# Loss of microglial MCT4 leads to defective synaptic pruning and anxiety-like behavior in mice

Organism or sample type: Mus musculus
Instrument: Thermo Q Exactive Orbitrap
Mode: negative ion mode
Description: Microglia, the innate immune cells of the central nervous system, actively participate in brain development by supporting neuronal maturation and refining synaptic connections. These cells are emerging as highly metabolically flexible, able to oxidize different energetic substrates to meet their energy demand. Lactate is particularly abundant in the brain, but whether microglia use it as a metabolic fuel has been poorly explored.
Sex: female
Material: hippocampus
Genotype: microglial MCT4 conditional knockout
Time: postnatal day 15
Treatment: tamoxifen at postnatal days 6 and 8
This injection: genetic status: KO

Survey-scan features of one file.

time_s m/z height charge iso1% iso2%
225 242.985 3.9e4 - - -
225 153.867 2.7e4 - - -
225 137.034 2.5e4 - - -
225 130.050 1.9e4 - - -
225 86.023 1.6e4 - - -
225 299.150 1.6e4 - - -
225 285.134 1.6e4 - - -
225 287.150 1.5e4 - - -
225 219.087 1.3e4 - - -
225 247.082 9.6e3 - - -
225 112.984 8.8e4 - - -
225 116.971 5.2e4 - - -
225 130.956 4.4e4 - - -
225 199.097 3.2e4 - - -
225 92.926 3.2e4 - - -
225 94.924 2.9e4 - - -
225 131.070 2.0e4 - - -
226 99.924 9.5e4 - - -
226 100.932 9.1e4 - - -
226 271.940 8.6e4 - - -
226 132.867 7.8e4 - - -
226 144.922 7.5e4 - - -
226 162.841 7.1e4 - - -
226 192.958 6.8e4 - - -
226 164.839 6.7e4 - - -
226 159.941 6.4e4 - - -
226 103.039 5.7e4 - - -
226 116.923 5.7e4 - - -
226 132.952 5.4e4 - - -
226 130.943 5.1e4 - - -
226 259.118 5.1e4 - - -
226 211.928 5.0e4 - - -
226 135.970 4.2e4 - - -
226 160.937 4.0e4 - - -
226 157.086 3.9e4 - - -
226 134.864 3.9e4 - - -
226 112.987 3.5e4 - - -
226 243.123 3.3e4 - - -
226 142.974 3.0e4 - - -
226 196.024 2.9e4 - - -
226 257.139 2.5e4 - - -
226 122.071 2.2e4 - - -
226 83.049 2.2e4 - - -
226 137.023 2.2e4 - - -
226 155.106 1.9e4 - - -
226 100.003 1.7e4 - - -
226 255.123 1.3e4 - - -
226 120.921 8.6e4 - - -
226 129.018 8.3e4 - - -
226 174.991 7.3e4 - - -
226 215.128 6.4e4 - - -
226 213.149 6.3e4 - - -
226 168.988 6.2e4 - - -
226 147.945 6.1e4 - - -
226 85.006 5.6e4 - - -
226 229.144 5.5e4 - - -
226 161.912 4.5e4 - - -
226 271.191 4.5e4 - - -
226 241.144 4.3e4 - - -
226 283.191 4.1e4 - - -
226 85.028 3.9e4 - - -
226 105.959 3.7e4 - - -
226 212.978 3.6e4 - - -
226 299.186 3.6e4 - - -
226 136.897 3.4e4 - - -
226 72.992 3.3e4 - - -
226 185.117 2.9e4 - - -
226 215.009 2.7e4 - - -
226 161.044 2.4e4 - - -
226 227.128 2.2e4 - - -
226 171.019 1.8e4 - - -
227 100.966 9.5e4 - - -
227 181.939 8.4e4 - - -
227 420.806 7.6e4 - - -
227 214.921 7.2e4 - - -
227 476.789 6.4e4 - - -
227 452.278 6.2e4 1 24 -
227 182.936 5.7e4 - - -
227 474.792 5.7e4 - - -
227 381.880 5.3e4 - - -
227 383.876 5.3e4 - - -
227 460.820 5.1e4 - - -
227 284.914 4.5e4 - - -
227 478.293 4.3e4 - - -
227 520.786 4.0e4 - - -
227 323.875 3.8e4 - - -
227 458.824 3.6e4 - - -
227 286.910 3.4e4 - - -
227 138.969 3.3e4 - - -
227 554.346 3.2e4 - - -
227 282.862 3.0e4 - - -
227 582.377 3.0e4 - - -
227 146.023 2.8e4 - - -
227 142.978 2.6e4 - - -
227 144.973 2.4e4 - - -
227 420.971 2.2e4 - - -
227 302.870 2.1e4 - - -
227 97.974 2.0e4 - - -
227 296.891 1.9e4 - - -
227 299.878 1.7e4 - - -
227 88.039 1.6e4 - - -
227 146.045 9.3e4 - - -
227 319.884 8.5e4 - - -
227 294.895 7.8e4 - - -
227 162.887 6.8e4 - - -
227 204.928 6.4e4 - - -
227 319.918 4.9e4 - - -
227 516.793 4.7e4 - - -
227 311.168 4.4e4 - - -
227 518.790 4.3e4 - - -
227 496.787 4.2e4 - - -
227 303.903 4.0e4 - - -
227 498.783 3.8e4 - - -
227 205.926 3.8e4 - - -
227 158.889 3.5e4 - - -
227 602.346 3.0e4 - - -
227 396.816 2.8e4 - - -
227 224.947 2.7e4 - - -
227 206.923 2.6e4 - - -
227 354.061 1.8e4 - - -
227 227.041 1.7e4 - - -
227 175.952 1.1e4 - - -
227 99.970 7.8e4 - - -
227 171.138 6.2e4 - - -
227 161.888 6.0e4 - - -
227 237.915 4.9e4 - - -
227 301.907 4.9e4 - - -
227 298.932 4.4e4 - - -
227 166.890 3.9e4 - - -
227 256.922 3.8e4 - - -
227 163.888 3.7e4 - - -
227 255.196 3.1e4 - - -
227 317.922 2.7e4 - - -
227 274.888 2.5e4 - - -
227 138.979 2.3e4 - - -
227 494.791 2.2e4 - - -
227 314.893 2.1e4 - - -
227 130.086 2.1e4 - - -
227 259.917 2.1e4 - - -
227 293.899 1.8e4 - - -
227 291.903 1.3e4 - - -
228 296.937 5.3e4 - - -
228 434.824 5.2e4 1 38 -
228 150.888 4.9e4 - - -
228 202.902 4.2e4 - - -
228 202.945 3.9e4 - - -
228 514.797 3.7e4 1 42 -
228 160.888 3.6e4 - - -
228 78.964 3.5e4 - - -
228 136.885 3.1e4 - - -
228 792.537 2.7e4 - - -
228 296.882 2.5e4 - - -
228 206.905 2.3e4 - - -
228 152.885 1.8e4 - - -
228 299.911 1.7e4 - - -
228 392.824 9.0e4 1 30 72
228 372.862 6.6e4 1 31 105
228 204.903 6.1e4 - - -
228 320.062 3.7e4 - - -
228 169.833 2.9e4 - - -
228 221.066 2.8e4 - - -
228 136.990 2.5e4 - - -
228 269.212 2.5e4 - - -
228 472.797 2.4e4 - - -
228 203.904 2.3e4 - - -
228 329.288 2.2e4 - - -
228 325.184 2.0e4 - - -
228 185.154 1.9e4 - - -
228 242.079 1.6e4 - - -
228 294.941 1.5e4 - - -
228 512.801 1.5e4 - - -
228 868.567 1.3e4 - - -
228 262.818 1.3e4 - - -
228 156.000 5.3e4 - - -
228 140.985 5.1e4 - - -
228 177.948 4.5e4 - - -
228 138.018 3.5e4 - - -
228 299.044 3.1e4 - - -
228 842.551 2.7e4 1 57 -
228 310.854 2.7e4 - - -
228 120.895 2.0e4 - - -
228 311.856 1.9e4 - - -
228 526.314 1.7e4 - - -
228 301.095 1.5e4 - - -
228 470.801 1.5e4 - - -
228 454.831 1.2e4 - - -
228 284.267 1.1e4 - - -
229 390.828 2.7e4 - - -
229 116.922 2.4e4 - - -
229 397.762 1.1e4 - - -
229 239.871 9.2e4 - - -
229 236.870 8.8e4 - - -
229 199.169 4.9e4 - - -
229 275.878 4.4e4 - - -
229 430.833 3.5e4 1 35 -
229 306.857 2.8e4 - - -
229 297.243 2.8e4 - - -
229 200.949 1.9e4 - - -
229 308.855 1.5e4 - - -
229 282.252 1.4e4 - - -
229 409.235 1.1e4 - - -
229 119.931 1.1e4 - - -
229 146.027 1.0e4 - - -
229 138.909 8.4e3 - - -
230 432.829 4.4e4 - - -
230 312.856 4.1e4 - - -
230 232.978 3.7e4 - - -
230 452.835 2.9e4 - - -
230 309.856 2.7e4 - - -
230 98.965 1.5e4 - - -
230 177.902 1.4e4 - - -
230 104.034 9.2e3 - - -
230 136.897 4.5e4 - - -
230 314.857 1.6e4 - - -
230 200.858 1.3e4 - - -
230 74.960 8.6e3 - - -
230 225.185 1.7e4 - - -
230 255.900 1.2e4 - - -
231 234.819 6.4e4 - - -
231 140.985 5.8e4 - - -
231 241.074 3.9e4 - - -
231 240.076 3.8e4 - - -
231 236.816 2.0e4 - - -
231 377.013 1.8e4 - - -
231 136.963 1.7e4 - - -
231 213.185 1.6e4 - - -
231 398.761 1.2e4 - - -
231 112.954 9.6e3 - - -
231 256.846 8.8e3 - - -
231 151.039 8.7e3 - - -
231 241.217 1.8e4 - - -
231 241.870 1.3e4 - - -
231 363.035 1.2e4 - - -
231 200.985 1.2e4 - - -
231 125.927 1.1e4 - - -
231 99.007 8.1e3 - - -
232 350.861 1.9e4 - - -
232 300.101 1.6e4 - - -
232 219.852 8.9e3 - - -
232 322.839 8.7e3 - - -
232 316.836 6.8e3 - - -
232 379.029 6.4e3 - - -
232 450.839 2.8e4 1 33 -
232 135.030 1.7e4 - - -
232 110.984 1.1e4 - - -
232 314.838 1.0e4 - - -
232 302.051 9.9e3 - - -
232 145.031 7.8e3 - - -
232 235.871 7.5e3 - - -
232 227.004 7.0e3 - - -
232 193.910 6.0e3 - - -
232 154.927 1.3e4 - - -
232 239.936 1.2e4 - - -
232 234.913 9.9e3 - - -
232 162.018 7.9e3 - - -
232 302.826 7.5e3 - - -
233 303.083 3.0e4 - - -
233 454.776 2.6e4 - - -
233 320.837 2.2e4 - - -
233 276.820 2.1e4 - - -
233 288.929 1.9e4 - - -
233 275.872 1.7e4 - - -
233 240.858 1.3e4 - - -
233 300.099 1.3e4 - - -
233 234.941 1.1e4 - - -
233 322.044 1.0e4 - - -
233 345.024 9.2e3 - - -
233 80.973 8.8e3 - - -
233 252.905 7.2e3 - - -
233 112.986 6.4e3 - - -
233 137.939 8.5e4 - - -
233 191.019 8.4e4 - - -
233 176.935 7.5e4 - - -
233 218.852 7.0e4 - - -
233 346.055 7.0e4 - - -
233 171.005 5.9e4 - - -
233 372.808 5.4e4 1 34 57
233 227.201 5.0e4 - - -
233 178.883 4.7e4 - - -
233 197.894 4.3e4 - - -
233 259.022 4.1e4 - - -
233 136.897 3.9e4 - - -
233 297.827 3.9e4 - - -
233 317.779 3.8e4 - - -
233 362.050 3.6e4 - - -
233 323.028 2.6e4 - - -
233 199.850 2.4e4 - - -
233 94.976 2.0e4 - - -
233 254.913 2.0e4 - - -
233 426.022 2.0e4 - - -
233 135.030 2.0e4 - - -
233 376.799 1.9e4 1 40 -
233 394.755 1.9e4 - - -
233 242.859 1.9e4 - - -
233 252.924 1.8e4 - - -
233 452.781 1.7e4 - - -
233 136.963 1.7e4 - - -
233 318.836 1.5e4 - - -
233 184.985 1.5e4 - - -
233 175.945 1.4e4 - - -
233 232.939 1.4e4 - - -
233 237.988 1.3e4 - - -
233 298.825 1.3e4 - - -
233 259.818 1.1e4 - - -
233 332.877 1.0e4 - - -
233 277.820 9.2e3 - - -
233 395.756 9.2e3 - - -
233 453.781 8.6e3 - - -
233 196.975 8.1e3 - - -
233 446.964 6.6e3 - - -
234 167.019 1.6e4 - - -
234 317.837 1.3e4 - - -
234 236.861 1.2e4 - - -
234 270.931 7.6e3 - - -
234 162.099 7.5e3 - - -
234 180.899 1.3e4 - - -
234 241.860 9.3e3 - - -
235 194.945 6.3e4 - - -
235 132.029 3.3e4 - - -
235 98.972 2.4e4 - - -
235 132.945 2.1e4 - - -
235 125.899 1.7e4 - - -
235 215.859 1.5e4 - - -
235 445.016 1.0e4 - - -
235 276.894 5.3e3 - - -
235 100.990 5.1e3 - - -
235 140.985 7.7e4 - - -
235 314.784 1.7e4 - - -
235 136.963 1.5e4 - - -
235 176.942 1.3e4 - - -
235 318.777 1.2e4 - - -
235 244.861 8.7e3 - - -
235 66.016 7.9e3 - - -
235 78.955 7.1e3 - - -
235 270.888 6.2e3 - - -
235 136.941 7.3e3 - - -
235 200.942 6.8e3 - - -
236 216.928 1.5e4 - - -
236 239.860 1.0e4 - - -
236 238.859 6.8e3 - - -
236 453.835 5.8e3 - - -
236 153.021 5.0e3 - - -
237 374.796 2.1e4 - - -
237 229.011 2.0e4 - - -
237 144.976 1.8e4 - - -
237 455.776 1.4e4 - - -
237 319.043 1.0e4 - - -
237 177.039 9.3e3 - - -
237 217.988 8.6e3 - - -
237 285.073 7.9e3 - - -
237 134.942 7.3e3 - - -
237 142.981 6.9e3 - - -
237 241.081 6.5e3 - - -
237 442.016 5.4e3 - - -
237 319.917 5.2e3 - - -
237 306.076 7.5e3 - - -
237 219.857 4.7e3 - - -
238 99.007 8.3e3 - - -
238 78.965 7.2e3 - - -
239 136.897 2.0e4 - - -
239 241.059 7.9e3 - - -
239 306.990 6.0e3 - - -
239 274.966 6.0e3 - - -
239 190.887 4.4e3 - - -
239 125.899 9.3e3 - - -
239 169.086 5.1e3 - - -
239 256.820 5.0e3 - - -
240 292.946 7.3e3 - - -
241 194.896 1.2e4 - - -
241 96.971 1.0e4 - - -
241 162.018 5.8e3 - - -
242 136.963 9.1e3 - - -
242 219.858 4.6e3 - - -
242 173.008 4.3e3 - - -
242 92.032 8.8e3 - - -
242 354.880 8.3e3 - - -
242 354.061 4.5e3 - - -
242 83.049 3.7e3 - - -
242 196.975 3.7e3 - - -
243 273.966 5.4e4 - - -
243 244.939 2.7e4 - - -
243 136.897 9.6e3 - - -
243 145.086 5.6e3 - - -
243 216.864 5.2e3 - - -
243 338.066 4.2e3 - - -
243 162.099 3.6e3 - - -
243 167.982 3.4e3 - - -
243 294.837 7.6e3 - - -
243 119.923 5.2e3 - - -
243 163.096 3.6e3 - - -
244 175.952 4.2e3 - - -
244 235.100 3.4e3 - - -
245 350.883 5.8e3 - - -
245 339.796 6.2e4 - - -
245 194.896 1.4e4 - - -
245 399.762 7.2e3 - - -
245 292.890 5.7e3 - - -
245 235.871 5.2e3 - - -
245 353.882 5.0e3 - - -
245 197.909 4.7e3 - - -
